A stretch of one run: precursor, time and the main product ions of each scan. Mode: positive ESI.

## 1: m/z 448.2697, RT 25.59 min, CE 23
65.0839, int 87.8
68.9498, int 100.0
82.1027, int 95.1
111.9339, int 76.5
147.0954, int 72.8
155.9118, int 76.9
331.0789, int 87.8
366.7911, int 78.4

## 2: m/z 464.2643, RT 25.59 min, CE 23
68.9660, int 83.3
150.0170, int 100.0
190.1754, int 87.4
213.1779, int 96.3
338.8519, int 92.2
390.8430, int 90.2

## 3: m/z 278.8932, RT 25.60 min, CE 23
79.9182, int 100.0
158.0443, int 92.5
232.0008, int 90.6

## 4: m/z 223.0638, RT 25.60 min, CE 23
81.1005, int 9.9
90.0017, int 10.8
93.9829, int 10.0
223.0636, int 100.0

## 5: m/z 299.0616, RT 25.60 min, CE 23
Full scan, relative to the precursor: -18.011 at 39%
88.9727, int 20.4
203.0851, int 100.0
225.1278, int 32.2
247.0833, int 24.7
254.1364, int 20.4
283.7124, int 21.4
299.0609, int 33.2

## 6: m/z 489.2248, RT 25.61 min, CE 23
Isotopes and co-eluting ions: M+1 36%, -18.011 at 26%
67.4113, int 6.5
77.5490, int 6.1
101.4778, int 6.8
229.8599, int 6.3
400.9818, int 7.0
489.2253, int 100.0

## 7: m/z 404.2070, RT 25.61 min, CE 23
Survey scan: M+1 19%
53.9491, int 55.2
107.0917, int 53.7
191.0663, int 49.9
202.0890, int 100.0

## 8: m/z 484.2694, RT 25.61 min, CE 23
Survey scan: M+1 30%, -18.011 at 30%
53.9352, int 39.5
60.9505, int 49.3
73.8873, int 38.5
88.9780, int 54.4
102.1040, int 35.1
163.0227, int 43.9
206.2241, int 40.5
258.8220, int 41.7
373.0526, int 45.5
443.5024, int 36.6
484.2749, int 100.0

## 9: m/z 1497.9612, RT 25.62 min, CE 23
179.7999, int 97.1
182.2341, int 97.4
186.8456, int 100.0
188.0289, int 93.2
219.1453, int 92.2
639.9651, int 94.0
719.6122, int 91.6
990.6863, int 97.2
1326.4554, int 97.2
1438.2211, int 98.3

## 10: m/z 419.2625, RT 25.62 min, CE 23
54.4464, int 60.5
60.3664, int 76.6
94.4326, int 62.8
105.6763, int 60.8
112.5122, int 60.6
202.0659, int 100.0
385.7212, int 62.1
390.4218, int 62.0

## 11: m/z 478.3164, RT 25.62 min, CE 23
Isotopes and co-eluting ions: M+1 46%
61.9395, int 84.7
64.9367, int 83.0
84.8684, int 83.8
104.0772, int 77.1
110.8836, int 87.5
120.9193, int 93.9
266.0550, int 91.8
345.0181, int 99.7
383.7566, int 100.0

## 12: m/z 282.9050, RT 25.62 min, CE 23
58.9991, int 96.0
96.1276, int 100.0
125.9597, int 97.1

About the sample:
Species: Homo sapiens
Mass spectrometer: Thermo Orbitrap Exploris 240
This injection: treatment: mock infection; strain: HFF-hTERT fibroblasts; material: cultured fibroblast cells; time: 72 hours post infection; chromatography: Reversed phase; Phenomenex Kinetex C18 (100 x 2.1mm,2.6um)
Project: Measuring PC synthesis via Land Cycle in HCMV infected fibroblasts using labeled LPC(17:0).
